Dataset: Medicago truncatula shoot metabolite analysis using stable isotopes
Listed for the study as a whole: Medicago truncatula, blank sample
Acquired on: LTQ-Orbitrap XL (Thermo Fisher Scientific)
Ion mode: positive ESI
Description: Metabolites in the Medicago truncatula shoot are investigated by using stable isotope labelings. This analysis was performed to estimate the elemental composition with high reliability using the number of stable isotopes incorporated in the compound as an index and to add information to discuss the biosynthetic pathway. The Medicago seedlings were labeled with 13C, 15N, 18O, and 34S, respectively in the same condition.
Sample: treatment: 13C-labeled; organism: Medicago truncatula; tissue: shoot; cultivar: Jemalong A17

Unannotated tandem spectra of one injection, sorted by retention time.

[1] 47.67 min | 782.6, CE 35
Ion m/z	rel. int.
373.4	1753
482.7	1370
497.6	2832
502.4	10000
503.5	8950
504.3	2778
520.3	5044
521.3	4795
522.5	2637
582.3	1605
617.7	2159
620.6	2219
642.3	3328
723.0	1619
724.0	2720
724.9	5840
765.4	2500
766.6	6787

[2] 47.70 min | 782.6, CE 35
Ion m/z	rel. int.
461.6	2014
502.4	10000
503.3	4988
504.4	5732
520.4	4407
521.6	4941
522.6	4617
526.7	2125
561.3	2164
586.7	3125
623.8	2156
642.6	2673
703.4	3125
724.5	8511
725.7	6260
748.3	2637
765.6	3101
766.6	5400

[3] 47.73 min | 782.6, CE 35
Ion m/z	rel. int.
375.5	1710
470.6	2089
490.6	1462
502.6	10000
503.6	4817
504.5	3945
520.5	1917
521.4	3096
522.4	4822
571.7	1598
585.5	2335
601.6	1616
630.8	1606
643.6	3647
672.8	1593
686.9	1790
724.6	3730
766.7	4429

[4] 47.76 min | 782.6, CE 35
Ion m/z	rel. int.
361.2	1693
461.4	1812
502.4	3030
503.6	9082
504.7	7363
510.8	1764
515.5	1731
520.4	3748
522.5	3684
535.6	1989
601.9	3406
618.5	2786
642.5	2156
643.7	5381
724.2	5400
725.3	5376
765.8	6235
766.7	10000

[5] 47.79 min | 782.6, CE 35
Ion m/z	rel. int.
403.4	1493
470.2	1489
479.5	1595
502.3	4900
503.9	4795
504.7	2091
520.4	3640
522.5	3044
616.7	3669
623.5	2456
643.5	7446
672.4	1833
724.6	3547
725.4	2261
726.0	1354
749.0	1742
765.3	3035
766.4	10000

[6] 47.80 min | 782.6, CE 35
Ion m/z	rel. int.
385.5	431
486.3	266
487.5	548
496.3	300
502.4	4170
520.5	1635
524.4	304
576.6	260
598.5	1061
599.6	844
627.8	267
641.4	1201
708.7	392
722.4	10000
723.5	5991
746.2	325
763.2	363
764.7	1207

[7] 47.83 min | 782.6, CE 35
Ion m/z	rel. int.
228.3	245
479.5	228
502.4	3298
520.5	1875
524.7	290
527.0	285
545.5	456
597.9	528
598.5	686
599.6	1499
641.3	1306
670.6	243
721.4	654
722.4	10000
723.5	3616
739.2	249
763.5	477
764.4	1437

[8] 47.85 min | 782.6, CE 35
Ion m/z	rel. int.
271.3	1827
489.6	1956
502.4	10000
503.4	4497
504.5	6582
521.4	4202
522.3	4834
574.3	1934
600.5	1827
601.7	3701
616.6	2457
619.7	1964
643.6	4751
724.5	8931
725.6	4060
740.1	2034
765.8	8491
766.6	3279

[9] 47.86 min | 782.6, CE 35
Ion m/z	rel. int.
335.1	448
347.7	303
376.5	451
502.4	2903
520.3	2966
544.3	419
597.6	290
598.7	2163
599.6	836
614.9	322
622.6	339
638.6	475
641.3	1543
721.3	2034
722.3	10000
723.5	4250
763.6	1236
764.5	1238

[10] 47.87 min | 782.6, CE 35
Ion m/z	rel. int.
399.7	3721
502.4	6514
503.6	10000
507.8	2783
521.5	5181
543.5	2588
600.0	6597
602.3	3191
611.7	2234
616.2	3059
640.7	5107
641.3	2386
642.4	6479
653.4	2532
720.2	3760
723.1	8271
724.6	7769
765.2	6074

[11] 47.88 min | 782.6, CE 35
Ion m/z	rel. int.
461.4	1937
487.7	2920
502.6	6665
503.6	3301
504.5	7612
520.5	1902
521.4	2170
522.4	6401
544.5	2944
600.7	1987
619.6	1892
643.3	3809
672.7	1798
696.9	1962
724.6	3704
725.5	4827
766.3	10000
767.0	1754

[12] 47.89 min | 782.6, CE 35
Ion m/z	rel. int.
385.2	696
486.5	640
488.3	379
502.5	2130
520.4	2445
542.8	1002
575.6	358
576.7	425
577.5	448
599.6	1321
641.3	1237
661.1	632
684.5	329
722.4	10000
723.5	5229
745.7	446
763.5	366
764.7	812

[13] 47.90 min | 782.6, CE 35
Ion m/z	rel. int.
385.7	1985
488.4	1381
489.4	1170
502.5	4158
503.5	7700
505.2	1478
520.4	3765
521.4	3911
531.0	1599
543.4	1142
544.6	2117
600.0	1562
611.7	1569
642.6	3735
723.6	4285
724.4	10000
739.7	1385
765.2	2922

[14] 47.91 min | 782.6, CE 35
Ion m/z	rel. int.
328.5	1898
488.3	2932
489.9	2098
502.5	4260
503.5	7124
504.5	6011
520.5	5322
521.4	7217
522.4	3630
642.5	2446
643.7	2354
652.4	1654
668.0	2316
723.9	3184
724.6	10000
725.4	2177
751.9	1801
766.6	8247

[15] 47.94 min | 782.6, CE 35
Ion m/z	rel. int.
487.4	1794
502.5	2491
503.7	4473
504.5	3899
520.2	2202
521.3	5957
522.4	10000
544.5	2386
616.1	3213
643.5	3020
651.8	2275
723.2	2133
724.4	8735
725.2	3467
738.9	2102
765.5	1919
766.4	2905
767.3	2786

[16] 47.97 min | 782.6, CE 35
Ion m/z	rel. int.
461.2	2373
502.6	8716
503.6	4260
504.5	4756
520.5	4336
521.5	3721
522.5	2739
544.5	3359
598.8	4937
641.7	2440
643.1	5522
643.7	5957
720.6	2277
724.6	10000
725.7	2517
741.4	3923
765.7	6016
766.7	3315

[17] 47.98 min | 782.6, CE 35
Ion m/z	rel. int.
290.1	345
502.6	3101
503.3	455
520.5	2404
545.6	386
576.6	889
598.5	1505
599.4	2537
607.7	616
638.7	313
640.3	699
641.3	1438
720.2	464
721.9	2056
722.5	10000
723.6	5288
737.2	523
764.8	1344

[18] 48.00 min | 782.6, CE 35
Ion m/z	rel. int.
397.4	825
502.6	2578
503.6	4099
504.5	2021
520.4	3606
521.5	3694
522.6	2515
545.3	963
600.7	2467
640.5	890
641.7	835
642.5	1460
643.6	1885
702.7	944
724.3	10000
725.6	1685
748.5	1373
766.2	2496

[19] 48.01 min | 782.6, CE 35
Ion m/z	rel. int.
272.0	329
319.8	272
368.7	295
385.2	715
502.5	2756
520.4	2180
524.5	698
544.1	349
598.5	735
599.6	1770
639.6	424
641.6	947
721.4	828
722.4	10000
723.6	5371
749.4	622
763.7	598
764.7	464

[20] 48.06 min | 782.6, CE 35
Ion m/z	rel. int.
313.1	1646
317.3	1660
489.5	1909
494.8	1864
502.5	10000
503.5	3970
504.5	3723
518.6	2603
520.6	2216
521.6	4065
522.4	2185
643.3	5034
684.8	2018
724.4	7417
725.4	7422
752.5	1910
765.7	1831
766.7	7397

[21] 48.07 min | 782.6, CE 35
Ion m/z	rel. int.
502.5	2294
520.5	3162
544.5	389
598.5	2754
599.4	924
606.6	529
610.2	335
622.5	446
641.3	658
690.6	754
701.4	410
721.7	1558
722.4	10000
723.6	8296
749.6	406
763.6	564
764.3	711
764.9	395

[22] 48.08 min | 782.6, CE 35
Ion m/z	rel. int.
464.3	1135
487.5	1854
488.5	1438
502.5	5146
503.5	4897
505.3	918
521.5	2705
563.4	964
598.8	1477
600.4	2408
611.6	1340
642.6	4668
685.4	858
686.3	1674
694.9	1131
723.5	4778
724.4	10000
765.6	7466

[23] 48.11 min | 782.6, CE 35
Ion m/z	rel. int.
268.4	543
406.1	434
502.3	979
520.5	1479
544.4	463
547.5	478
575.5	590
583.6	668
598.5	898
599.3	1043
641.3	1315
684.7	484
702.0	592
721.7	1351
722.4	10000
723.4	6694
763.8	991
764.6	2106

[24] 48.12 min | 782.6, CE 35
Ion m/z	rel. int.
442.8	2939
454.4	2776
489.2	3936
502.5	5820
503.6	3274
504.5	2505
520.5	3430
521.4	6797
522.4	3870
595.7	3254
600.2	2930
641.9	3389
643.6	7832
724.5	10000
725.4	4419
753.7	2764
765.8	4429
766.5	3247

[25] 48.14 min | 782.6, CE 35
Ion m/z	rel. int.
487.3	3396
488.5	3594
489.5	1691
502.4	5190
503.3	3142
520.3	4141
521.5	4524
599.1	1720
600.7	1367
615.6	1859
635.3	2460
636.5	2101
640.3	1888
678.8	1888
722.7	1957
723.5	10000
724.4	7812
737.5	2666

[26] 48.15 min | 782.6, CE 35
Ion m/z	rel. int.
480.7	1648
488.3	2334
502.5	10000
503.4	7939
504.4	4233
520.3	4827
521.3	2769
522.6	4089
543.6	2361
590.6	1884
601.6	1995
686.6	2378
699.5	1624
720.8	2094
724.5	8179
725.4	5825
726.0	1582
766.6	2197

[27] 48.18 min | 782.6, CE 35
Ion m/z	rel. int.
343.6	1626
486.3	2070
502.6	4126
503.6	10000
504.6	5308
520.5	9365
521.5	5190
522.6	1622
545.4	1893
600.5	2891
609.0	2603
640.6	1997
643.6	2273
662.2	2000
724.3	9355
725.5	3948
747.8	1775
765.6	1782

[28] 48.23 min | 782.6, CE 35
Ion m/z	rel. int.
466.5	228
502.5	2178
520.5	1118
576.9	211
598.5	884
599.2	521
600.0	236
638.7	403
640.8	280
641.5	485
706.2	230
718.5	361
721.6	1216
722.5	10000
723.5	3103
750.2	387

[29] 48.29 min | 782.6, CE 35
Ion m/z	rel. int.
385.6	321
469.7	398
481.4	344
502.5	2158
520.4	2676
598.5	864
599.6	1376
607.8	281
638.2	354
639.6	1167
640.3	321
641.6	1148
720.6	258
721.5	1720
722.5	10000
723.5	5166
750.7	400
764.5	632

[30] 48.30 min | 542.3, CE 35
Ion m/z	rel. int.
249.0	208
349.1	268
497.1	10000

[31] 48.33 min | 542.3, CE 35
Ion m/z	rel. int.
349.1	285
497.2	10000

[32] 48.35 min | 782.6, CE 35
Ion m/z	rel. int.
385.5	475
408.3	341
443.3	335
459.5	384
502.4	3950
520.4	2554
525.7	501
543.5	629
577.1	272
598.7	2292
599.7	922
607.4	601
638.4	278
641.7	1825
721.5	2627
722.4	10000
723.4	4011
749.3	560

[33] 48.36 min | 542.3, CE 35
Ion m/z	rel. int.
249.0	203
349.2	275
497.2	10000

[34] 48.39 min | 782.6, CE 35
Ion m/z	rel. int.
502.6	4670
503.5	2474
520.5	1409
521.4	1327
578.6	743
599.7	2020
616.3	756
635.4	718
640.8	1864
642.7	1268
684.7	632
685.8	1896
723.3	5869
724.6	10000
749.8	593
751.8	635
764.8	987
765.6	1687

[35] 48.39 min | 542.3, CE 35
Ion m/z	rel. int.
249.1	222
349.2	269
497.1	10000

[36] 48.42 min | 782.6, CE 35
Ion m/z	rel. int.
396.3	836
490.7	1324
502.5	2625
503.6	3291
504.6	2280
512.2	972
520.3	1945
521.3	1635
522.2	1119
538.4	884
641.6	1790
643.7	2196
721.5	1575
724.4	10000
725.8	1517
737.6	813
738.5	1837
767.6	1973

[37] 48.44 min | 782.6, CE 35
Ion m/z	rel. int.
352.2	273
436.8	289
502.5	1671
520.4	2281
598.4	2230
599.7	938
614.6	642
639.4	1033
641.4	1072
683.2	611
707.5	329
721.3	1359
722.4	10000
723.4	4102
736.6	480
749.5	292
750.3	348
764.7	351

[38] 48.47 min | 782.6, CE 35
Ion m/z	rel. int.
469.4	627
485.5	674
502.4	4702
520.4	1825
597.8	1151
598.6	572
599.7	1803
606.4	447
638.5	579
640.6	1538
721.7	1565
722.5	10000
723.4	4988
736.8	608
739.6	578
749.5	684
750.5	1644
763.9	1123

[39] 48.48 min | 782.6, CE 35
Ion m/z	rel. int.
319.6	1187
389.5	1127
500.3	1315
502.4	5840
503.5	5405
520.6	3027
521.7	2676
545.4	2399
598.6	1304
599.4	1609
600.7	2271
642.3	2374
653.7	1055
671.6	3467
710.6	1056
723.2	6714
724.5	10000
765.5	2573

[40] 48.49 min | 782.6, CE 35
Ion m/z	rel. int.
310.7	1898
502.4	6841
503.6	2546
504.5	10000
520.5	3865
521.7	1482
522.5	1840
524.5	1486
565.8	1764
601.6	3586
641.5	4160
643.4	4084
724.1	5562
739.3	3506
749.3	1797
752.5	2769
766.2	5190
767.0	2817

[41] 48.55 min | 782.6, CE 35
Ion m/z	rel. int.
386.7	4712
479.5	3193
502.5	6519
503.5	5342
504.5	10000
520.4	7695
521.6	7695
522.5	9814
589.6	3184
641.4	4414
642.4	6909
643.6	9053
686.7	4995
724.7	7417
725.7	5059
741.5	4280
765.9	4167
766.6	5088

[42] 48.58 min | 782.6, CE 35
Ion m/z	rel. int.
463.7	2581
502.2	3704
502.8	3447
503.5	6787
504.5	5986
521.3	4744
522.4	8613
596.3	2620
616.3	2612
641.4	2876
643.7	6548
680.5	2595
707.8	4128
721.0	3665
722.8	5039
724.6	7700
726.5	2462
766.5	10000

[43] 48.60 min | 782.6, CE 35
Ion m/z	rel. int.
270.1	465
385.5	334
502.4	2852
520.3	1880
597.5	282
598.6	1935
599.5	427
616.7	446
639.6	864
640.2	457
641.5	415
722.3	10000
723.2	5083
723.9	701
750.0	571
750.7	823
763.6	367
764.4	370

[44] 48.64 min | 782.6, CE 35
Ion m/z	rel. int.
461.4	1429
482.6	1948
502.6	3284
503.4	4548
504.4	5854
520.3	3433
522.1	2084
543.6	1609
599.3	3140
600.6	2361
601.6	4302
642.5	2314
643.5	4812
652.6	1951
724.3	10000
725.5	2561
741.6	1461
766.8	6855

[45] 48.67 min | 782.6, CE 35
Ion m/z	rel. int.
290.4	2393
395.1	1495
477.7	1580
502.3	7129
504.3	8184
520.3	1613
521.3	1537
522.7	3660
545.9	2778
635.8	2225
641.7	2314
643.4	10000
711.1	1395
725.1	2671
738.5	1415
749.2	2183
766.2	3772
766.9	2810

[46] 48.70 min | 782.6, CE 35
Ion m/z	rel. int.
391.2	2028
502.4	5762
503.7	10000
504.6	4119
522.0	6123
522.7	4468
601.7	3896
610.7	4521
642.5	7183
643.5	5576
685.0	2306
705.9	2202
723.0	4692
724.4	6084
738.3	2717
751.2	2612
765.6	2059
766.5	9253

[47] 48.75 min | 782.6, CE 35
Ion m/z	rel. int.
385.4	364
502.4	1854
520.5	2742
541.8	345
583.4	287
598.4	1046
599.4	1235
601.6	300
639.6	297
641.3	1355
670.6	315
701.3	325
721.4	439
722.4	10000
723.4	4717
737.5	314
749.6	417
764.7	494

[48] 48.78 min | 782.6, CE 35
Ion m/z	rel. int.
395.6	412
502.4	3535
520.5	2668
525.5	272
598.5	1832
599.5	1050
607.6	269
613.5	285
638.7	421
641.1	1572
684.7	506
701.4	327
719.4	306
721.8	2117
722.5	10000
723.6	5010
748.8	342
749.6	569

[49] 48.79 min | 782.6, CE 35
Ion m/z	rel. int.
341.7	1309
456.5	1500
468.2	1570
502.4	5493
503.4	7969
520.4	4695
521.5	4395
544.7	1807
573.6	1328
593.5	1476
600.5	1697
642.6	2825
671.8	2118
685.8	1622
723.6	3940
724.5	10000
738.4	1389
765.1	3960

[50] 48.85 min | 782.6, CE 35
Ion m/z	rel. int.
361.7	472
369.5	305
413.4	522
502.3	2776
520.5	1698
597.6	415
598.6	1716
599.7	850
601.7	314
621.5	296
639.7	1332
641.5	1110
673.1	323
721.3	1569
722.5	10000
723.5	3782
749.5	598
764.3	1213

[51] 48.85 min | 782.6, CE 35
Ion m/z	rel. int.
289.4	1155
489.6	1170
490.4	1118
502.4	4849
503.5	7598
521.5	4885
641.6	2118
642.4	2051
650.6	1033
695.7	1196
720.0	1054
723.0	4338
724.2	10000
729.9	1749
737.4	2435
755.2	1454
763.5	1322
765.4	7798

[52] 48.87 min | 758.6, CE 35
Ion m/z	rel. int.
478.4	1730
496.4	1528
502.8	2732
572.5	1074
574.6	767
578.6	498
589.2	798
599.4	10000
600.6	4133
601.7	1587
615.2	1306
615.9	1129
619.0	664
628.8	721
677.5	782
694.9	521
711.3	1046
740.6	1312

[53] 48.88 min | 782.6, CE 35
Ion m/z	rel. int.
314.4	248
343.6	333
479.4	228
502.5	2216
520.5	2030
524.4	281
541.5	395
542.6	445
576.6	279
598.5	1132
599.6	1187
641.5	692
701.7	341
702.4	249
707.5	227
722.4	10000
723.5	4158
764.6	228

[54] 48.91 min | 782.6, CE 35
Ion m/z	rel. int.
385.4	1111
502.5	3140
520.5	3264
525.7	493
541.8	474
543.0	414
597.5	425
598.6	2128
599.6	577
638.8	439
639.6	461
641.5	981
684.6	571
721.9	2798
722.5	10000
723.4	5161
763.9	499
764.5	1343

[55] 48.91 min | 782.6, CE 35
Ion m/z	rel. int.
467.3	1003
488.6	921
502.3	5859
503.5	6880
520.3	3562
521.3	3721
527.5	1043
542.4	1332
543.3	2317
599.3	1951
640.9	1672
641.6	1538
642.6	4119
685.6	1682
723.5	10000
724.6	2905
737.7	2122
765.7	1851

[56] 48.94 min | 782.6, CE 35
Ion m/z	rel. int.
502.3	1941
520.5	1924
543.4	538
598.5	1302
599.4	607
614.7	223
640.5	280
641.5	1103
700.5	240
703.7	261
710.5	243
722.4	10000
723.4	3640
750.6	344
763.1	248
764.5	302

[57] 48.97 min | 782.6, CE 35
Ion m/z	rel. int.
385.7	1140
445.8	581
462.4	576
502.5	5903
520.3	4216
577.6	1038
598.7	1771
599.5	1593
639.5	640
641.1	2405
661.1	1078
719.6	674
721.7	3860
722.6	8833
723.5	10000
739.6	900
750.6	1047
764.7	1527

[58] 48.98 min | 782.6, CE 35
Ion m/z	rel. int.
386.5	2585
502.4	8481
503.3	7275
511.7	2751
520.4	9688
521.6	8916
526.5	2134
541.4	2715
543.5	2233
544.6	2462
600.4	4448
641.5	2676
642.6	7754
723.4	10000
724.4	9634
765.2	7661
765.8	2047
766.5	3459

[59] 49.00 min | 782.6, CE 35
Ion m/z	rel. int.
285.3	615
385.3	464
487.5	681
489.5	787
502.5	3862
511.4	688
520.4	4021
587.4	823
599.2	2079
607.6	752
641.4	1100
647.6	441
701.3	1093
722.5	10000
723.4	6416
752.0	789
763.8	1202
764.6	526

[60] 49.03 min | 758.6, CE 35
Ion m/z	rel. int.
293.2	430
438.7	440
441.3	431
478.4	1350
492.9	619
496.5	1224
502.7	1160
503.5	836
547.6	397
575.2	731
599.5	10000
600.6	4817
601.5	964
659.5	787
711.4	453
713.5	485
738.9	641
739.7	648
